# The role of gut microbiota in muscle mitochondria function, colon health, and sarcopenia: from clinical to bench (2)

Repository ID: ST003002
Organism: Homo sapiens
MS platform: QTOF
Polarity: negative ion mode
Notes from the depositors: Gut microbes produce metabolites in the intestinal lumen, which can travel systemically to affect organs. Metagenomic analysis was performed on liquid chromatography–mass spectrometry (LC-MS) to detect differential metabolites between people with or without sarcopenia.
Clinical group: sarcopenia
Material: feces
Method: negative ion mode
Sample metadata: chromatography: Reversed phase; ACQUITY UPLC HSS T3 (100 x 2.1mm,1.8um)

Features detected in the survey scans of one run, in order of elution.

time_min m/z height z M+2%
0.84 421.075 1.3e3 - -
0.84 193.035 1.2e3 - -
0.84 267.072 1.2e3 - -
0.84 356.145 1.2e3 - -
0.84 224.024 1.1e3 - -
0.84 240.055 1.1e3 - -
0.84 307.063 1.1e3 - -
0.84 256.090 1.0e3 - -
0.84 245.114 9.7e2 - -
0.84 305.135 9.6e2 - -
0.84 275.125 9.6e2 - -
0.84 307.102 9.3e2 - -
0.84 99.009 7.9e2 - -
0.84 309.081 7.5e2 - -
0.84 485.149 7.4e2 - -
0.84 112.041 6.9e2 - -
0.84 241.046 6.4e2 - -
0.84 286.094 5.9e2 - -
0.84 156.066 5.9e2 - -
0.84 434.131 5.7e2 - -
0.84 318.083 5.6e2 - -
0.84 302.089 5.3e2 - -
0.84 437.135 5.0e2 - -
0.84 456.134 4.8e2 - -
0.84 423.088 4.7e2 - -
0.84 240.020 4.6e2 - -
0.84 467.141 4.4e2 - -
0.84 333.084 4.3e2 - -
0.84 406.136 4.3e2 - -
0.84 300.074 4.0e2 - -
0.84 376.128 3.7e2 - -
0.84 513.146 3.4e2 - -
0.84 96.046 3.4e2 - -
0.84 328.017 3.4e2 - -
0.85 235.082 1.6e3 - -
0.85 277.093 1.5e3 - -
0.85 217.038 1.5e3 - -
0.85 339.092 1.5e3 - -
0.85 207.051 1.4e3 - -
0.85 190.072 1.4e3 - -
0.85 241.002 1.4e3 - -
0.85 293.088 1.4e3 - -
0.85 185.022 1.3e3 - -
0.85 277.055 1.3e3 - -
0.85 167.003 1.2e3 - -
0.85 115.040 1.2e3 - -
0.85 213.007 1.2e3 - -
0.85 321.081 1.2e3 - -
0.85 289.094 1.2e3 - -
0.85 229.073 1.2e3 - -
0.85 361.114 1.2e3 - -
0.85 289.140 1.1e3 - -
0.85 181.018 1.1e3 - -
0.85 232.083 1.1e3 - -
0.85 306.085 1.1e3 - -
0.85 197.013 1.1e3 - -
0.85 287.053 1.1e3 - -
0.85 124.991 1.0e3 - -
0.85 246.062 9.6e2 - -
0.85 293.045 9.5e2 - -
0.85 265.092 9.4e2 - -
0.85 242.068 9.3e2 - -
0.85 411.060 9.0e2 - -
0.85 311.060 8.7e2 - -
0.85 279.071 8.7e2 - -
0.85 300.119 8.7e2 - -
0.85 234.063 8.6e2 - -
0.85 117.020 8.5e2 - -
0.85 244.047 8.3e2 - -
0.85 235.045 8.1e2 - -
0.85 233.027 8.0e2 - -
0.85 271.013 8.0e2 - -
0.85 243.056 7.9e2 - -
0.85 303.118 7.8e2 - -
0.85 262.092 7.7e2 - -
0.85 127.040 7.6e2 - -
0.85 191.019 7.5e2 - -
0.85 257.036 7.5e2 - -
0.85 232.047 7.4e2 - -
0.85 248.077 7.2e2 - -
0.85 211.028 7.2e2 - -
0.85 267.018 7.0e2 - -
0.85 343.075 6.5e2 - -
0.85 247.083 6.5e2 - -
0.85 337.075 6.4e2 - -
0.85 208.028 6.1e2 - -
0.85 182.997 6.0e2 - -
0.85 163.026 6.0e2 - -
0.85 261.007 6.0e2 - -
0.85 289.059 5.9e2 - -
0.85 320.098 5.8e2 - -
0.85 416.116 5.7e2 - -
0.85 365.109 5.7e2 - -
0.85 145.051 5.7e2 - -
0.85 449.128 5.6e2 - -
0.85 275.039 5.5e2 - -
0.85 278.088 5.5e2 - -
0.85 364.123 5.5e2 - -
0.85 407.119 5.4e2 - -
0.85 225.007 5.4e2 - -
0.85 315.077 5.4e2 - -
0.85 389.111 5.3e2 - -
0.85 221.025 5.3e2 - -
0.85 237.097 5.3e2 - -
0.85 212.057 5.2e2 - -
0.85 350.108 5.0e2 - -
0.85 273.097 5.0e2 - -
0.85 379.087 4.9e2 - -
0.85 344.096 4.9e2 - -
0.85 385.110 4.8e2 - -
0.85 224.059 4.8e2 - -
0.85 411.115 4.7e2 - -
0.85 144.031 4.7e2 - -
0.85 313.139 4.7e2 - -
0.85 403.125 4.7e2 - -
0.85 236.023 4.6e2 - -
0.85 495.112 4.6e2 - -
0.85 153.023 4.5e2 - -
0.85 362.112 4.4e2 - -
0.85 490.122 4.1e2 - -
0.85 360.133 4.1e2 - -
0.85 374.110 4.1e2 - -
0.85 420.157 4.0e2 - -
0.85 150.971 4.0e2 - -
0.85 471.134 3.6e2 - -
0.86 94.981 1.5e3 - -
0.86 275.080 1.3e3 - -
0.86 244.084 1.3e3 - -
0.86 245.069 1.3e3 - -
0.86 203.014 1.2e3 - -
0.86 276.073 1.2e3 - -
0.86 125.025 1.2e3 - -
0.86 143.035 1.1e3 - -
0.86 258.992 1.1e3 - -
0.86 268.049 1.1e3 - -
0.86 261.061 1.1e3 - -
0.86 228.098 1.1e3 - -
0.86 222.992 1.1e3 - -
0.86 259.082 1.1e3 - -
0.86 173.046 1.0e3 - -
0.86 185.046 9.9e2 - -
0.86 129.020 9.9e2 - -
0.86 301.098 9.5e2 - -
0.86 97.030 9.3e2 - -
0.86 223.028 9.2e2 - -
0.86 247.045 9.2e2 - -
0.86 187.069 9.0e2 - -
0.86 110.985 8.0e2 - -
0.86 152.002 7.6e2 - -
0.86 341.064 7.6e2 - -
0.86 347.100 7.5e2 - -
0.86 138.972 7.5e2 - -
0.86 170.045 7.3e2 - -
0.86 431.120 7.2e2 - -
0.86 359.098 7.2e2 - -
0.86 331.104 7.0e2 - -
0.86 319.065 6.9e2 - -
0.86 335.061 6.7e2 - -
0.86 270.064 6.6e2 - -
0.86 331.074 6.5e2 - -
0.86 246.099 6.3e2 - -
0.86 415.170 6.2e2 - -
0.86 171.031 5.7e2 - -
0.86 239.028 5.3e2 - -
0.86 183.033 5.3e2 - -
0.86 196.978 5.1e2 - -
0.86 167.037 5.0e2 - -
0.86 306.029 5.0e2 - -
0.86 238.071 5.0e2 - -
0.86 387.098 5.0e2 - -
0.86 337.111 5.0e2 - -
0.86 413.129 4.9e2 - -
0.86 388.110 4.7e2 - -
0.86 319.106 4.6e2 - -
0.86 363.088 4.6e2 - -
0.86 392.119 4.6e2 - -
0.86 304.066 4.5e2 - -
0.86 349.077 4.5e2 - -
0.86 222.008 4.2e2 - -
0.86 262.039 4.1e2 - -
0.86 462.127 4.0e2 - -
0.86 83.051 3.9e2 - -
0.86 345.086 3.8e2 - -
0.86 379.124 3.5e2 - -
0.86 432.121 3.4e2 - -
0.86 259.045 1.5e3 - -
0.86 197.067 1.4e3 - -
0.86 203.057 1.3e3 - -
0.86 303.072 1.0e3 - -
0.86 99.045 8.8e2 - -
0.86 273.067 7.9e2 - -
0.86 225.049 7.8e2 - -
0.86 238.039 7.5e2 - -
0.86 258.062 6.5e2 - -
0.86 206.013 6.1e2 - -
0.86 98.026 5.2e2 - -
0.86 155.036 5.1e2 - -
0.86 109.030 5.0e2 - -
0.86 504.140 4.3e2 - -
0.86 373.115 3.7e2 - -
